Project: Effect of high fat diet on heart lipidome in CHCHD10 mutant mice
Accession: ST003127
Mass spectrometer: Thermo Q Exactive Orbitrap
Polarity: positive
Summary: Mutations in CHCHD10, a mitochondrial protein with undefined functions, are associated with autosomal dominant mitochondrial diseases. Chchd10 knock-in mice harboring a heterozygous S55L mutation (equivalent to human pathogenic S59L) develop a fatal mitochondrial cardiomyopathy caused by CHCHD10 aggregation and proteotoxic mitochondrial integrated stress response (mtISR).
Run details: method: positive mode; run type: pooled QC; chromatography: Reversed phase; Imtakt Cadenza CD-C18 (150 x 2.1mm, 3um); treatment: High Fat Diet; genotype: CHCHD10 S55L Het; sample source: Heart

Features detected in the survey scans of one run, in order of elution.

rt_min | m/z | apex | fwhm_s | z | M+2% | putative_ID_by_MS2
6.31 | 1050.744 | 1.5e7 | 7 | 1 | 21 |
6.34 | 522.355 | 3.8e8 | 8 | 1 | 5 |
6.34 | 544.336 | 2.6e7 | 10 | 1 | 4 |
6.34 | 560.310 | 1.0e7 | 10 | 1 | 8 |
6.39 | 454.292 | 4.8e7 | 8 | 1 | 4 | LPE 16:0, C21H44NO7P [M+H]+
6.52 | 487.351 | 6.4e7 | 8 | 1 | 4 |
6.55 | 480.308 | 7.0e7 | 10 | 1 | 4 | LPE 18:1, C23H46NO7P [M+H]+
6.55 | 548.370 | 2.7e7 | 8 | 1 | - |
6.59 | 480.343 | 1.4e8 | 7 | 1 | 4 |
6.62 | 583.323 | 2.8e7 | 8 | 1 | 6 |
6.62 | 601.333 | 1.9e7 | 8 | 1 | 7 |
6.69 | 654.330 | 7.4e7 | 8 | 1 | 8 |
6.69 | 637.304 | 5.7e7 | 8 | 1 | 8 |
6.69 | 738.424 | 1.1e7 | 8 | 1 | 9 |
6.69 | 682.363 | 9.9e6 | 8 | 1 | 9 |
6.71 | 426.357 | 1.6e7 | 10 | 1 | 4 | C25H48NO4+
6.76 | 482.360 | 1.9e7 | 8 | 1 | 5 | C24H53NO6P+
6.78 | 510.355 | 3.1e7 | 10 | 1 | 5 |
6.80 | 452.373 | 1.3e7 | 10 | 1 | 5 | CAR 20:2, C27H49NO4 [M+H]+
6.90 | 438.297 | 3.5e7 | 8 | 1 | 3 | LPE O-16:1, C21H44NO6P [M+H]+
6.90 | 508.376 | 1.1e7 | 8 | 1 | 4 |
7.01 | 428.373 | 6.2e7 | 9 | 1 | 4 |
7.08 | 464.313 | 1.9e7 | 8 | 1 | 4 | C23H47NO6P+
7.09 | 454.388 | 6.7e7 | 9 | 1 | 5 | CAR 20:1, C27H51NO4 [M+H]+
7.13 | 298.346 | 1.4e7 | 10 | 1 | 2 |
7.18 | 524.370 | 5.3e7 | 8 | 1 | 5 | C26H55NO7P+
7.32 | 480.404 | 1.3e7 | 9 | 1 | 6 | C29H54NO4+
7.49 | 524.370 | 3.2e9 | 10 | 1 | 5 |
7.49 | 1047.731 | 4.1e8 | 9 | 1 | 20 | C52H109N2O14P2+
7.52 | 1069.713 | 4.6e7 | 13 | 1 | 19 | C52H108N2NaO14P2+
7.57 | 550.385 | 1.5e7 | 10 | 1 | - |
7.59 | 546.351 | 8.1e7 | 17 | 1 | 6 |
7.59 | 562.325 | 2.6e7 | 17 | 1 | - |
7.78 | 504.305 | 2.8e7 | 14 | 1 | 4 |
7.78 | 740.550 | 1.1e7 | 9 | 1 | 12 | C38H78NO12+
7.78 | 1005.685 | 8.9e6 | 9 | 1 | 20 |
7.81 | 482.323 | 3.2e8 | 10 | 1 | 4 |
7.81 | 963.638 | 6.3e7 | 9 | 1 | 16 |
7.81 | 985.620 | 1.4e7 | 10 | 1 | 16 | C46H96N2NaO14P2+
7.81 | 520.279 | 9.2e6 | 11 | 1 | 7 |
7.92 | 696.524 | 1.4e7 | 8 | 1 | 9 |
8.07 | 652.499 | 1.5e7 | 8 | 1 | 9 |
8.24 | 608.473 | 1.2e7 | 9 | 1 | 8 | C32H66NO9+
8.29 | 538.386 | 1.1e7 | 11 | 1 | 6 | LPC 19:0, C27H56NO7P [M+H]+
8.37 | 885.366 | 2.2e7 | 8 | 1 | 19 |
8.37 | 902.393 | 1.9e7 | 8 | 1 | 18 |
8.44 | 564.446 | 9.7e6 | 10 | 1 | 7 |
8.49 | 466.329 | 2.8e7 | 10 | 1 | 4 | C23H48NO6P [M+H]+
8.49 | 456.404 | 2.7e7 | 9 | 1 | 5 | CAR 20:0, C27H53NO4 [M+H]+
8.49 | 482.420 | 2.5e7 | 9 | 1 | 5 | CAR 22:1, C29H55NO4 [M+H]+
9.17 | 552.402 | 1.0e7 | 9 | 1 | 6 | LPC 20:0, C28H58NO7P [M+H]+
12.47 | 338.341 | 6.2e7 | 9 | 1 | 3 | C22H44NO+
12.47 | 675.674 | 2.7e7 | 8 | 1 | 12 | C44H87N2O2+
13.05 | 878.567 | 1.4e7 | 11 | 1 | 18 |
13.28 | 804.552 | 1.2e7 | 12 | 1 | 14 | C46H79NO8P+
13.53 | 778.536 | 1.5e7 | 13 | 1 | - | C44H76NO8P [M+H]+
13.67 | 854.566 | 6.1e7 | 11 | 1 | 18 | C50H81NO8P+
13.67 | 780.551 | 3.0e7 | 11 | 1 | 14 | C44H78NO8P [M+H]+
13.87 | 675.541 | 9.6e6 | 13 | 1 | 9 | C37H75N2O6P [M+H]+
13.95 | 804.551 | 2.6e7 | 24 | 1 | - | C46H79NO8P+
14.17 | 701.557 | 5.2e7 | 13 | 1 | 10 | C39H77N2O6P [M+H]+
14.17 | 754.535 | 1.6e7 | 12 | 1 | 13 |
14.23 | 852.547 | 6.7e7 | 16 | 1 | 17 |
14.23 | 868.522 | 1.9e7 | 15 | 1 | 24 |
14.24 | 830.566 | 1.4e9 | 13 | 1 | 16 |
14.37 | 876.556 | 1.8e7 | 13 | 1 | 15 |
14.37 | 599.502 | 1.4e7 | 13 | 1 | 12 |
14.37 | 881.512 | 9.4e6 | 12 | 1 | 14 |
14.39 | 780.551 | 3.8e7 | 22 | 1 | - | C44H78NO8P [M+H]+
14.52 | 902.572 | 2.3e7 | 13 | 1 | 18 | PI 38:5, C47H81O13P [M+NH4]+
14.52 | 625.517 | 1.6e7 | 13 | 1 | 12 | C41H69O4+
14.52 | 907.527 | 1.2e7 | 13 | 1 | 16 |
14.52 | 885.546 | 8.9e6 | 13 | 1 | 18 | C47H81O13P [M+H]+
14.57 | 804.551 | 3.0e7 | 12 | 1 | - | C46H79NO8P+
14.60 | 730.536 | 5.9e7 | 12 | 1 | 11 |
14.73 | 429.371 | 9.3e6 | 11 | 1 | 4 | C29H49O2+
14.78 | 792.551 | 1.9e7 | 12 | 1 | 16 | C45H79NO8P+
14.82 | 856.582 | 2.5e7 | 14 | 1 | 17 | C50H83NO8P+
14.89 | 806.567 | 1.4e9 | 14 | 1 | 14 | C46H81NO8P+
14.92 | 828.548 | 5.6e7 | 15 | 1 | - | C46H80NO8P [M+Na]+
14.92 | 601.518 | 9.3e6 | 12 | 1 | 10 | C39H69O4+
14.94 | 844.522 | 1.4e7 | 15 | 1 | - |
14.94 | 878.572 | 9.8e6 | 14 | 1 | - |
15.03 | 832.582 | 1.2e8 | 12 | 1 | 16 | PC 40:7, C48H82NO8P [M+H]+
15.08 | 788.520 | 1.2e8 | 12 | 1 | 14 | C45H75NO8P+
15.08 | 756.551 | 9.2e7 | 25 | 1 | 13 |
15.08 | 780.552 | 6.9e7 | 14 | 1 | - | C44H78NO8P [M+H]+
15.10 | 810.500 | 1.9e7 | 12 | 1 | 12 |
15.15 | 689.557 | 5.6e7 | 12 | 1 | 10 |
15.26 | 856.582 | 1.3e7 | 14 | 1 | - | C50H83NO8P+
15.33 | 782.567 | 2.2e9 | 14 | 1 | 13 |
15.33 | 804.548 | 6.1e7 | 20 | 1 | - |
15.33 | 820.522 | 1.4e7 | 20 | 1 | 28 |
15.33 | 847.602 | 1.0e7 | 13 | 1 | 11 |
15.38 | 570.546 | 1.4e7 | 13 | 1 | 7 |
15.47 | 768.553 | 1.5e7 | 12 | 1 | 12 |
15.50 | 764.542 | 2.2e7 | 11 | 1 | 12 | PG 34:2, C40H75O10P [M+NH4]+
15.50 | 747.516 | 9.7e6 | 11 | 1 | 14 | C40H75O10P [M+H]+
15.50 | 882.598 | 9.1e6 | 14 | 1 | 21 | C52H84NO8P [M+H]+
15.52 | 575.502 | 3.3e7 | 11 | 1 | 8 | C37H67O4+
15.57 | 719.568 | 2.3e7 | 14 | 1 | 12 | C39H79N2O7P [M+H]+
15.59 | 531.407 | 1.3e7 | 18 | 1 | 7 | C30H59O5S+
15.68 | 1181.750 | 1.2e7 | 14 | 1 | 25 | C59H109N2O21+
15.68 | 794.567 | 1.1e7 | 17 | 1 | - | C45H80NO8P [M+H]+
15.75 | 764.520 | 6.9e7 | 13 | 1 | 13 | C43H75NO8P+
15.75 | 755.555 | 2.5e7 | 14 | - | - |
15.78 | 858.598 | 2.5e7 | 11 | 1 | 19 | C50H84NO8P [M+H]+
15.78 | 786.502 | 9.9e6 | 11 | 1 | - |
15.84 | 854.564 | 1.4e7 | 10 | 1 | - | C48H82NO8P [M+Na]+
15.87 | 744.552 | 2.7e7 | 11 | 1 | 11 | C41H78NO8P [M+H]+
15.87 | 790.536 | 1.1e7 | 11 | 1 | - |
15.91 | 828.549 | 5.0e7 | 24 | 1 | - |
15.91 | 844.524 | 1.0e7 | 26 | 1 | 30 | C46H80KNO8P+
16.01 | 806.568 | 5.1e9 | 14 | 1 | 16 | C46H81NO8P+
16.05 | 570.546 | 2.4e7 | 13 | 1 | 9 |
16.05 | 759.587 | 1.4e7 | 11 | 1 | 16 |
16.10 | 770.567 | 1.5e7 | 17 | 1 | 17 | C43H81NO8P+
16.15 | 651.533 | 1.4e7 | 13 | 1 | 18 |
16.15 | 911.561 | 9.1e6 | 11 | 1 | - | C49H84O13P+
16.17 | 832.582 | 5.3e8 | 13 | 1 | 15 | C48H82NO8P [M+H]+
16.17 | 928.589 | 2.6e7 | 11 | 1 | 20 | PI 40:6, C49H83O13P [M+NH4]+
16.20 | 740.521 | 8.1e7 | 11 | 1 | 11 | PE 36:4, C41H74NO8P [M+H]+
16.22 | 854.564 | 1.1e7 | 11 | 1 | 20 | C48H82NO8P [M+Na]+
16.26 | 772.526 | 4.6e7 | 12 | 1 | 14 | C45H75NO7P+
16.33 | 792.589 | 1.0e7 | 14 | 1 | 8 | PC O-38:6, C46H82NO7P [M+H]+
16.35 | 706.536 | 1.6e8 | 12 | 1 | 10 | C38H76NO8P [M+H]+
16.35 | 725.555 | 3.5e7 | 11 | 1 | 11 |
16.42 | 703.574 | 1.9e9 | 11 | 1 | 11 |
16.45 | 858.598 | 4.1e7 | 12 | 1 | 17 | PC 42:8, C50H84NO8P [M+H]+
16.47 | 858.525 | 1.5e7 | 11 | 1 | 19 | C46H78NNaO10P+
16.47 | 651.533 | 1.2e7 | 11 | 1 | - |
16.49 | 836.541 | 5.3e8 | 11 | 1 | 15 | PS 40:6, C46H78NO10P [M+H]+
16.51 | 738.645 | 1.8e8 | 12 | 1 | 12 |
16.51 | 732.552 | 1.5e8 | 13 | 1 | 12 |
16.56 | 804.549 | 1.7e7 | 8 | 1 | - |
16.60 | 782.568 | 4.8e9 | 13 | 1 | 14 |
16.67 | 887.562 | 2.6e8 | 13 | 1 | 17 |
16.69 | 904.588 | 5.8e8 | 13 | 1 | 16 |
16.69 | 627.533 | 5.1e8 | 12 | 1 | 11 |
16.72 | 729.589 | 2.0e8 | 12 | 1 | 11 | C41H82N2O6P+
16.74 | 808.583 | 2.0e9 | 12 | 1 | 14 |
16.74 | 909.544 | 9.6e6 | 17 | 1 | 21 |
16.76 | 930.604 | 1.6e7 | 12 | 1 | 23 | PI 40:5, C49H85O13P [M+NH4]+
16.76 | 653.549 | 9.4e6 | 13 | 1 | - | C43H73O4+
16.80 | 764.521 | 9.1e8 | 11 | 1 | 13 |
16.80 | 623.502 | 1.3e7 | 11 | 1 | 16 |
16.82 | 834.598 | 9.2e7 | 13 | 1 | 14 | PC 40:6, C48H84NO8P [M+H]+
16.87 | 748.526 | 1.6e7 | 9 | - | - | C43H75NO7P+
16.89 | 790.536 | 7.2e8 | 10 | 1 | 14 | C45H77NO8P+
16.93 | 790.572 | 5.9e8 | 12 | 1 | 14 | PC O-38:7, C46H80NO7P [M+H]+
16.95 | 780.551 | 1.5e7 | 22 | 1 | - | C42H80NO8P [M+Na]+
16.98 | 758.568 | 5.7e9 | 14 | 1 | 13 | C42H81NO8P+
17.02 | 812.542 | 1.2e8 | 15 | 1 | 14 |
17.02 | 603.534 | 6.6e7 | 13 | 1 | 11 | C39H71O4+
17.02 | 880.589 | 6.1e7 | 11 | 1 | 17 | PI 36:2, C45H83O13P [M+NH4]+
17.02 | 863.563 | 3.1e7 | 11 | 1 | 17 | C45H83O13P [M+H]+
17.02 | 767.561 | 3.0e7 | 13 | 1 | 13 |
17.04 | 577.518 | 1.2e8 | 13 | 1 | 9 | C37H69O4+
17.04 | 749.532 | 2.6e7 | 14 | 1 | 12 | C40H77O10P [M+H]+
17.08 | 766.557 | 6.6e7 | 13 | - | - | PG 34:1, C40H77O10P [M+NH4]+
17.08 | 816.587 | 6.2e7 | 14 | 1 | - | C48H82NO7P [M+H]+
17.10 | 784.583 | 3.1e9 | 14 | 1 | 14 |
17.10 | 820.582 | 4.8e7 | 14 | 1 | 22 | C47H82NO8P [M+H]+
17.10 | 838.557 | 3.9e7 | 13 | 1 | 17 |
17.17 | 816.551 | 1.3e7 | 10 | 1 | 19 |
17.23 | 796.581 | 1.3e7 | 11 | 1 | 21 |
17.25 | 705.589 | 1.5e8 | 9 | 1 | 12 | C39H82N2O6P+
17.29 | 599.502 | 9.5e6 | 9 | 1 | - |
17.31 | 792.588 | 6.3e8 | 10 | 1 | 15 | PC O-38:6, C46H82NO7P [M+H]+
17.31 | 810.596 | 4.5e8 | 20 | 1 | 12 |
17.31 | 740.521 | 4.3e8 | 10 | 1 | 11 | PE 36:4, C41H74NO8P [M+H]+
17.33 | 788.542 | 8.1e7 | 11 | 1 | - | PS 36:2, C42H78NO10P [M+H]+
17.35 | 818.603 | 1.2e8 | 11 | 1 | 16 |
17.38 | 808.583 | 1.3e9 | 13 | 1 | - |
17.38 | 720.552 | 3.0e7 | 11 | 1 | 14 | PC 31:0, C39H78NO8P [M+H]+
17.42 | 766.537 | 7.4e8 | 10 | 1 | 12 | C43H77NO8P+
17.42 | 930.604 | 8.9e6 | 11 | 1 | 16 | PI 40:5, C49H85O13P [M+NH4]+
17.44 | 753.612 | 3.3e8 | 11 | 1 | 12 |
17.44 | 752.605 | 2.1e7 | 13 | - | - |
17.44 | 625.518 | 1.3e7 | 10 | 1 | - | C41H70O5 [M+H-H2O]+
17.44 | 749.615 | 8.9e6 | 13 | 1 | - |
17.46 | 834.598 | 1.2e8 | 24 | 1 | - | C48H84NO8P [M+H]+
17.46 | 906.604 | 1.0e8 | 10 | 1 | 15 | PI 38:3, C47H85O13P [M+NH4]+
17.46 | 629.549 | 9.1e7 | 10 | 1 | 12 |
17.46 | 717.589 | 8.4e7 | 11 | 1 | 11 | SM 35:1;O2, C40H81N2O6P [M+H]+
17.46 | 889.578 | 4.4e7 | 10 | 1 | 15 | C47H85O13P [M+H]+
17.48 | 792.553 | 2.7e7 | 17 | 1 | 15 | C45H79NO8P+
17.50 | 766.572 | 8.5e8 | 12 | 1 | 13 | PC O-36:5, C44H80NO7P [M+H]+
17.52 | 746.568 | 4.5e7 | 12 | 1 | - | C41H80NO8P [M+H]+
17.59 | 792.588 | 4.9e8 | 11 | 1 | 14 | PC O-38:6, C46H82NO7P [M+H]+
17.59 | 796.582 | 2.5e8 | 11 | 1 | 14 | C45H83NO8P+
17.61 | 822.598 | 3.2e7 | 11 | 1 | 17 | C47H85NO8P+
17.63 | 575.503 | 1.0e7 | 10 | 1 | - |
17.65 | 716.521 | 3.6e8 | 10 | 1 | 10 | C39H75NO8P+
17.65 | 692.558 | 9.8e6 | 10 | 1 | 10 | C38H79NO7P+
17.67 | 743.605 | 1.6e7 | 11 | 1 | 14 |
17.69 | 748.526 | 1.6e9 | 11 | 1 | 13 |
17.69 | 770.508 | 1.4e7 | 13 | 1 | - |
17.69 | 607.507 | 1.0e7 | 11 | 1 | 12 |
17.71 | 838.557 | 8.9e7 | 13 | 1 | 18 |
17.73 | 778.535 | 3.5e7 | 11 | 1 | 16 | C44H77NO8P+
17.75 | 742.537 | 4.3e8 | 11 | 1 | 12 | PE 36:3, C41H76NO8P [M+H]+
17.79 | 814.557 | 3.2e7 | 13 | 1 | 12 |
17.81 | 774.541 | 7.2e8 | 10 | 1 | 14 | C45H77NO7P+
17.83 | 768.588 | 3.6e8 | 8 | 1 | 12 | PC O-36:4, C44H82NO7P [M+H]+
17.83 | 742.573 | 2.3e8 | 9 | 1 | 13 |
17.85 | 794.604 | 3.3e8 | 9 | 1 | 15 | C46H84NO7P [M+H]+
17.85 | 772.583 | 3.1e8 | 10 | 1 | 10 | C43H82NO8P [M+H]+
17.85 | 798.599 | 2.8e7 | 9 | 1 | 12 | C45H85NO8P+
17.85 | 804.587 | 1.3e7 | 7 | 1 | 22 | C47H82NO7P [M+H]+
17.89 | 810.599 | 4.5e8 | 14 | 1 | 15 | C46H85NO8P+
17.89 | 820.620 | 2.0e7 | 11 | 1 | 14 | PC O-40:6, C48H86NO7P [M+H]+
17.89 | 860.615 | 1.8e7 | 13 | 1 | - |
17.91 | 932.621 | 2.3e7 | 10 | 1 | 24 | PI 40:4, C49H87O13P [M+NH4]+
17.93 | 655.565 | 2.0e7 | 11 | 1 | 12 | C43H75O4+
17.93 | 857.583 | 1.3e7 | 16 | 1 | - |
17.95 | 834.599 | 5.9e9 | 14 | 1 | 16 | C48H85NO8P+
17.95 | 915.596 | 9.4e6 | 11 | 1 | 22 |
17.97 | 889.579 | 1.2e7 | 11 | 1 | - |
17.99 | 906.604 | 2.8e7 | 11 | 1 | 15 | PI 38:3, C47H85O13P [M+NH4]+
17.99 | 629.549 | 2.6e7 | 13 | 1 | 10 |
18.02 | 766.537 | 2.0e8 | 11 | 1 | - | C43H77NO8P+
18.06 | 711.565 | 7.2e7 | 10 | 1 | 11 |
18.06 | 777.561 | 2.3e7 | 11 | 1 | - |
18.06 | 856.581 | 2.1e7 | 17 | - | - |
18.08 | 792.552 | 1.9e8 | 10 | 1 | 13 | C45H79NO8P+
18.12 | 744.588 | 9.6e7 | 8 | 1 | 13 |
18.14 | 792.588 | 1.9e8 | 10 | 1 | - | PC O-38:6, C46H82NO7P [M+H]+
18.14 | 768.548 | 3.2e7 | 20 | 1 | 11 |
18.16 | 770.603 | 4.2e7 | 9 | 1 | 11 |
18.16 | 746.508 | 9.2e6 | 8 | 1 | - |
18.18 | 724.526 | 5.6e8 | 10 | 1 | 12 | C41H75NO7P+
18.18 | 754.536 | 3.7e7 | 9 | 1 | - | C42H77NO8P+
18.18 | 818.603 | 1.5e7 | 15 | 1 | - |
18.18 | 822.598 | 1.5e7 | 10 | 1 | 21 | C47H85NO8P+
18.20 | 734.568 | 2.4e9 | 9 | 1 | 12 |
18.20 | 840.573 | 6.4e7 | 10 | 1 | 16 |
18.25 | 750.542 | 4.1e8 | 11 | 1 | 12 |
18.25 | 798.599 | 1.6e7 | 11 | 1 | 15 | C45H85NO8P+
18.29 | 760.583 | 3.9e9 | 12 | 1 | 12 | C42H82NO8P [M+H]+
18.29 | 605.550 | 1.2e7 | 11 | 1 | - | C39H73O4+
18.31 | 731.605 | 5.7e8 | 11 | 1 | 11 | C41H84N2O6P+
18.31 | 513.536 | 4.4e7 | 12 | 1 | 10 |
18.31 | 531.547 | 2.8e7 | 12 | 1 | 8 |
18.31 | 882.605 | 8.9e6 | 9 | 1 | - | PI 36:1, C45H85O13P [M+NH4]+
18.40 | 810.599 | 7.0e9 | 13 | 1 | 15 | C46H84NO8P [M+H]+
18.42 | 832.580 | 1.8e7 | 10 | 1 | - |
18.44 | 794.603 | 3.2e7 | 25 | 1 | - | PC O-38:5, C46H84NO7P [M+H]+
18.46 | 836.614 | 7.1e8 | 12 | 1 | 16 |
18.46 | 730.537 | 1.3e7 | 10 | 1 | - | C40H77NO8P+
18.53 | 757.620 | 1.9e8 | 8 | 1 | 14 | C43H86N2O6P+
18.53 | 700.526 | 4.9e7 | 10 | 1 | 11 | C39H75NO7P+
18.53 | 752.557 | 3.6e7 | 10 | 1 | 12 | C43H79NO7P+
18.53 | 768.552 | 2.6e7 | 12 | 1 | - |
18.53 | 762.542 | 1.9e7 | 9 | 1 | 19 |
18.53 | 818.567 | 1.2e7 | 9 | 1 | - | C47H81NO8P+
18.53 | 783.637 | 9.3e6 | 8 | 1 | - | SM 40:3;O2, C45H87N2O6P [M+H]+
18.55 | 792.552 | 2.8e9 | 9 | 1 | 14 | PE 40:6, C45H78NO8P [M+H]+
18.55 | 651.534 | 3.2e7 | 10 | 1 | 17 |
18.55 | 814.534 | 1.6e7 | 9 | 1 | - |
18.57 | 790.557 | 3.9e7 | 14 | 1 | - |
18.57 | 778.573 | 1.3e7 | 8 | 1 | - |
18.60 | 726.542 | 2.7e7 | 9 | 1 | - | C41H76NO7P [M+H]+
18.60 | 818.604 | 2.6e7 | 13 | 1 | - |
18.62 | 605.549 | 8.8e6 | 13 | 1 | - | C39H74O5 [M+H-H2O]+
18.68 | 786.599 | 1.0e10 | 16 | 1 | 13 | C44H85NO8P+
18.74 | 848.616 | 1.2e7 | 13 | 1 | 24 | C49H86NO8P [M+H]+
18.79 | 750.542 | 1.8e8 | 9 | 1 | 13 |
18.79 | 808.579 | 2.8e7 | 16 | 1 | - |
18.86 | 718.536 | 9.8e7 | 9 | 1 | 13 |
18.86 | 776.557 | 5.6e7 | 9 | 1 | 16 | C45H79NO7P+
18.88 | 862.629 | 1.1e8 | 8 | 1 | 16 | C50H88NO8P [M+H]+
18.88 | 735.572 | 1.1e7 | 15 | 1 | - |
18.90 | 796.619 | 8.5e7 | 10 | 1 | 14 |
18.92 | 820.619 | 4.8e7 | 11 | 1 | - | PC O-40:6, C48H86NO7P [M+H]+
18.94 | 768.552 | 3.2e9 | 12 | 1 | 13 | C43H79NO8P+
18.94 | 627.533 | 5.9e7 | 11 | 1 | 13 |
18.94 | 733.620 | 3.6e7 | 10 | 1 | 13 | SM 36:0;O2, C41H85N2O6P [M+H]+
18.96 | 836.614 | 1.5e9 | 11 | 1 | 15 |
18.98 | 790.530 | 1.5e7 | 17 | - | - |
18.98 | 738.542 | 8.9e6 | 12 | 1 | - | C42H77NO7P+
19.00 | 794.567 | 2.0e8 | 11 | 1 | 14 | C45H81NO8P+
19.00 | 748.583 | 2.3e7 | 11 | 1 | 12 | PC 33:0, C41H82NO8P [M+H]+
19.02 | 812.614 | 2.2e9 | 12 | 1 | 14 | C46H87NO8P+
19.04 | 718.573 | 4.5e7 | 12 | 1 | - | PC O-32:1, C40H80NO7P [M+H]+
19.08 | 744.588 | 1.8e8 | 10 | 1 | - |
19.08 | 774.599 | 1.7e8 | 10 | 1 | 13 |
19.08 | 794.604 | 9.1e7 | 9 | 1 | - | PC O-38:5, C46H84NO7P [M+H]+
19.10 | 745.620 | 9.2e7 | 10 | 1 | 11 | C42H86N2O6P+
19.12 | 824.614 | 8.6e7 | 10 | 1 | 18 | C47H86NO8P [M+H]+
19.16 | 766.534 | 1.6e7 | 14 | 1 | - |
19.18 | 744.553 | 2.2e9 | 10 | 1 | 12 |
19.18 | 603.534 | 5.2e7 | 10 | 1 | 10 |
19.18 | 520.508 | 3.7e7 | 10 | 1 | 10 | Cer 34:1;O2, C34H67NO3 [M+H-H2O]+
19.18 | 538.519 | 2.5e7 | 10 | 1 | 11 | Cer 34:1;O2, C34H67NO3 [M+H]+
19.20 | 802.573 | 1.2e7 | 11 | 1 | 20 |
19.20 | 782.568 | 1.2e7 | 14 | 1 | - |
19.23 | 720.589 | 1.1e8 | 11 | 1 | 12 | C40H83NO7P+
19.23 | 744.623 | 1.2e7 | 11 | - | - |
19.25 | 776.557 | 1.3e9 | 10 | 1 | 14 | C45H79NO7P+
19.25 | 752.557 | 1.9e8 | 10 | 1 | - |
19.25 | 771.636 | 5.0e7 | 10 | 1 | 11 | SM 39:2;O2, C44H87N2O6P [M+H]+
19.25 | 806.568 | 1.6e7 | 10 | 1 | - | C46H81NO8P+
19.25 | 658.539 | 1.4e7 | 10 | 1 | - | C41H72NO5+
19.27 | 746.604 | 1.9e8 | 11 | 1 | 13 |
19.29 | 798.538 | 1.1e7 | 11 | 1 | - |
19.31 | 796.619 | 9.5e7 | 10 | 1 | 13 |
19.35 | 800.614 | 2.6e8 | 11 | 1 | 14 | C45H86NO8P [M+H]+
19.35 | 770.604 | 2.9e7 | 10 | 1 | - |
19.35 | 822.634 | 2.8e7 | 10 | 1 | 14 | PC O-40:5, C48H88NO7P [M+H]+
19.37 | 838.630 | 1.5e9 | 11 | 1 | 16 |
19.37 | 610.183 | 4.2e7 | 9 | 1 | 40 |
19.37 | 546.524 | 1.9e7 | 10 | 1 | 8 |
19.37 | 564.534 | 1.8e7 | 11 | 1 | 4 |
19.37 | 820.583 | 9.6e6 | 11 | 1 | 28 | C47H83NO8P+
19.39 | 862.629 | 4.2e7 | 10 | 1 | - | C50H88NO8P [M+H]+
19.39 | 337.273 | 1.1e7 | 9 | 1 | - |
19.43 | 794.568 | 1.3e9 | 10 | 1 | 14 | PE 40:5, C45H80NO8P [M+H]+
19.43 | 816.550 | 1.4e7 | 11 | 1 | - |
19.43 | 608.524 | 1.2e7 | 17 | 1 | 14 |
19.45 | 653.549 | 1.7e7 | 10 | 1 | 11 |
19.47 | 755.574 | 2.2e7 | 16 | 1 | 5 |
19.49 | 770.568 | 2.2e8 | 9 | 1 | 13 | C43H81NO8P+
19.49 | 864.645 | 2.6e7 | 15 | 1 | 18 | C50H90NO8P [M+H]+
19.49 | 781.589 | 8.9e6 | 11 | 1 | - |
19.55 | 634.539 | 1.1e8 | 7 | 1 | 10 |
19.55 | 1187.748 | 4.8e7 | 8 | 1 | 29 |
19.55 | 772.620 | 3.4e7 | 8 | 1 | 12 | C44H87NO7P+
19.55 | 820.619 | 2.5e7 | 8 | 1 | - | PC O-40:6, C48H86NO7P [M+H]+
19.55 | 1169.737 | 1.5e7 | 9 | 1 | 30 |
19.57 | 764.572 | 5.4e7 | 7 | 1 | 17 |
19.57 | 599.502 | 2.8e7 | 9 | 1 | 9 |
19.57 | 782.567 | 2.6e7 | 7 | 1 | 27 |
19.57 | 617.512 | 1.3e7 | 7 | 1 | - |
19.57 | 850.628 | 1.2e7 | 7 | 1 | 17 | C49H89NO8P+
19.59 | 752.558 | 6.5e8 | 10 | 1 | 12 |
19.59 | 663.452 | 1.3e8 | 7 | 1 | 14 |
19.59 | 702.542 | 6.0e7 | 10 | 1 | - | C39H77NO7P+
19.59 | 680.479 | 2.7e7 | 7 | 1 | 14 |
19.59 | 750.559 | 2.3e7 | 8 | 1 | - |
19.61 | 762.599 | 8.2e8 | 9 | 1 | 13 | C42H84NO8P [M+H]+
19.63 | 779.577 | 7.8e7 | 19 | - | - |
19.63 | 826.628 | 9.0e6 | 13 | 1 | 32 | C47H89NO8P+
19.69 | 788.615 | 6.4e9 | 12 | 1 | 14 | C44H86NO8P [M+H]+
19.75 | 759.636 | 6.7e8 | 12 | 1 | 13 | C43H87N2O6P [M+H]+
19.82 | 796.583 | 2.8e8 | 10 | 1 | 15 |
19.82 | 811.666 | 2.2e8 | 14 | 1 | 16 | SM 42:3;O2, C47H91N2O6P [M+H]+
19.82 | 536.612 | 1.9e7 | 11 | 1 | 13 |
19.83 | 814.630 | 1.2e9 | 13 | 1 | 16 | C46H88NO8P [M+H]+
19.83 | 755.577 | 2.0e7 | 9 | 1 | - |
19.83 | 758.567 | 1.5e7 | 11 | 1 | - |
19.83 | 820.583 | 1.2e7 | 9 | 1 | - | C47H83NO8P+
19.88 | 728.557 | 1.5e8 | 10 | 1 | 14 | C41H79NO7P+
19.88 | 780.589 | 5.1e7 | 10 | 1 | 13 |
19.90 | 785.652 | 3.2e8 | 13 | 1 | 14 | C45H89N2O6P [M+H]+
19.90 | 658.539 | 3.0e7 | 9 | 1 | - | C41H68O5 [M+NH4]+
19.92 | 537.534 | 2.2e8 | 10 | 1 | 7 |
19.92 | 638.654 | 5.5e7 | 10 | 1 | 13 |
19.92 | 624.639 | 2.0e7 | 10 | 1 | 10 |
19.92 | 684.555 | 1.9e7 | 12 | 1 | - | C43H74NO5+
19.96 | 822.634 | 9.5e6 | 21 | 1 | - | PC O-40:5, C48H88NO7P [M+H]+
20.05 | 778.573 | 1.5e8 | 10 | 1 | - | C45H81NO7P+
20.05 | 800.554 | 9.6e6 | 10 | 1 | 15 |
20.09 | 720.553 | 1.6e7 | 10 | 1 | 13 | C39H79NO8P+
20.13 | 746.568 | 4.4e8 | 9 | 1 | 12 |
20.13 | 1189.764 | 1.2e7 | 22 | 1 | 25 |
20.13 | 605.550 | 1.1e7 | 9 | 1 | 10 | C39H73O4+
20.15 | 864.646 | 1.2e7 | 9 | 1 | - | PC 42:5, C50H90NO8P [M+H]+
20.15 | 848.651 | 1.0e7 | 11 | 1 | - | PC O-42:6, C50H90NO7P [M+H]+
20.17 | 831.693 | 5.4e7 | 10 | 1 | 15 |
20.17 | 824.650 | 2.6e7 | 9 | 1 | 16 | PC O-40:4, C48H90NO7P [M+H]+
20.21 | 776.615 | 1.4e7 | 9 | 1 | - | C43H86NO8P [M+H]+
20.23 | 840.645 | 5.3e7 | 11 | 1 | 17 |
20.23 | 761.651 | 4.3e7 | 9 | 1 | 12 |
20.25 | 802.630 | 1.3e8 | 11 | 1 | 14 | C45H89NO8P+
20.25 | 684.202 | 1.2e8 | 8 | 1 | 48 |
20.25 | 772.584 | 4.0e7 | 14 | 1 | 13 |
20.25 | 746.603 | 1.9e7 | 9 | 1 | - |
20.27 | 634.539 | 3.3e7 | 9 | 1 | 11 |
20.27 | 805.676 | 1.9e7 | 11 | 1 | 15 |
20.27 | 866.661 | 1.8e7 | 11 | 1 | 18 |
20.27 | 772.620 | 1.7e7 | 12 | - | - | C44H87NO7P+
20.27 | 813.681 | 1.7e7 | 11 | 1 | 13 | C47H94N2O6P+
20.29 | 660.555 | 6.7e7 | 10 | 1 | 12 | DG 38:5, C41H70O5 [M+NH4]+
20.31 | 584.524 | 1.8e7 | 11 | 1 | 9 | DG 32:1, C35H66O5 [M+NH4]+
20.33 | 773.652 | 2.6e8 | 11 | 1 | 13 | SM 39:1;O2, C44H89N2O6P [M+H]+
20.33 | 686.570 | 2.6e7 | 17 | 1 | 13 | C43H76NO5+
20.39 | 828.646 | 1.2e7 | 15 | 1 | 19 | C47H91NO8P+
20.41 | 804.588 | 8.9e7 | 9 | 1 | - | C47H83NO7P+
20.43 | 799.667 | 2.0e8 | 10 | 1 | 13 | C46H92N2O6P+
20.43 | 780.589 | 1.6e8 | 10 | 1 | - | C45H83NO7P+
20.43 | 748.620 | 9.1e7 | 10 | 1 | 12 |
20.43 | 850.666 | 9.0e6 | 14 | 1 | 17 | PC O-42:5, C50H92NO7P [M+H]+
20.45 | 802.571 | 1.1e7 | 10 | 1 | - | C45H82NNaO7P+
20.47 | 824.650 | 1.9e7 | 9 | 1 | - | C48H91NO7P+
20.49 | 774.633 | 2.1e7 | 8 | 1 | 18 |
20.51 | 548.539 | 1.7e8 | 9 | 1 | 8 | Cer 36:1;O2, C36H71NO3 [M+H-H2O]+
20.51 | 566.550 | 1.5e8 | 9 | 1 | 8 | Cer 36:1;O2, C36H71NO3 [M+H]+
20.51 | 631.469 | 1.2e7 | 9 | 1 | 13 |
20.51 | 1181.037 | 9.8e6 | 8 | 1 | 35 |
